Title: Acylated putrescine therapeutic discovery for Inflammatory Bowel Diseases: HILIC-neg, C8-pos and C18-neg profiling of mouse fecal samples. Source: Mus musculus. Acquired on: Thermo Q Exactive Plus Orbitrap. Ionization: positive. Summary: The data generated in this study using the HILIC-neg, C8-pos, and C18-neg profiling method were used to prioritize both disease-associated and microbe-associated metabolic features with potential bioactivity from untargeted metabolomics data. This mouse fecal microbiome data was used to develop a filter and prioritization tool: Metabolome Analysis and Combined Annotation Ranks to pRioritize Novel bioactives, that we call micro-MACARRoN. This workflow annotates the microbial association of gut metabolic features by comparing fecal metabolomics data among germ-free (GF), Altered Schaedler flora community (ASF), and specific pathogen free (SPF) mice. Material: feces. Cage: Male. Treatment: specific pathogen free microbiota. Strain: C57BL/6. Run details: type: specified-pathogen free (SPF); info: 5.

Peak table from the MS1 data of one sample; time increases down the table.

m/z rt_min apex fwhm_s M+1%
581.753 6.04 3.7e5 5 -
625.445 6.04 3.5e5 7 62
408.308 6.04 7.6e5 21 -
429.240 6.04 6.3e5 4 29
595.759 6.05 6.0e5 5 -
581.084 6.06 6.3e5 7 83
358.308 6.06 2.1e6 4 -
425.305 6.06 1.2e6 5 34
367.368 6.06 5.9e5 4 23
551.733 6.06 5.2e5 7 -
566.409 6.07 5.5e5 7 106
552.402 6.07 1.2e6 5 29
537.393 6.07 4.7e5 7 50
650.138 6.08 3.6e5 6 -
449.154 6.09 3.9e5 16 -
486.431 6.10 1.1e6 4 38
537.058 6.10 4.7e5 8 -
552.068 6.10 4.3e5 7 -
774.557 6.10 3.9e5 7 95
427.357 6.11 7.0e5 7 -
511.283 6.11 7.7e5 5 -
570.400 6.11 4.3e5 4 25
635.127 6.11 3.9e5 8 97
694.520 6.11 9.1e5 10 69
695.523 6.12 3.8e5 7 -
522.383 6.12 3.8e5 7 86
620.786 6.12 4.3e5 7 58
583.396 6.13 3.5e5 9 -
393.298 6.14 1.0e6 4 23
388.342 6.14 6.0e5 5 -
402.358 6.14 4.7e5 4 -
620.451 6.15 4.3e5 7 23
605.776 6.15 4.2e5 8 110
752.543 6.15 3.8e5 7 -
446.375 6.16 1.4e6 5 -
591.434 6.16 4.5e5 6 -
411.362 6.16 4.4e5 4 30
576.425 6.16 3.6e5 8 21
464.410 6.16 1.4e6 5 34
485.339 6.16 1.4e6 4 33
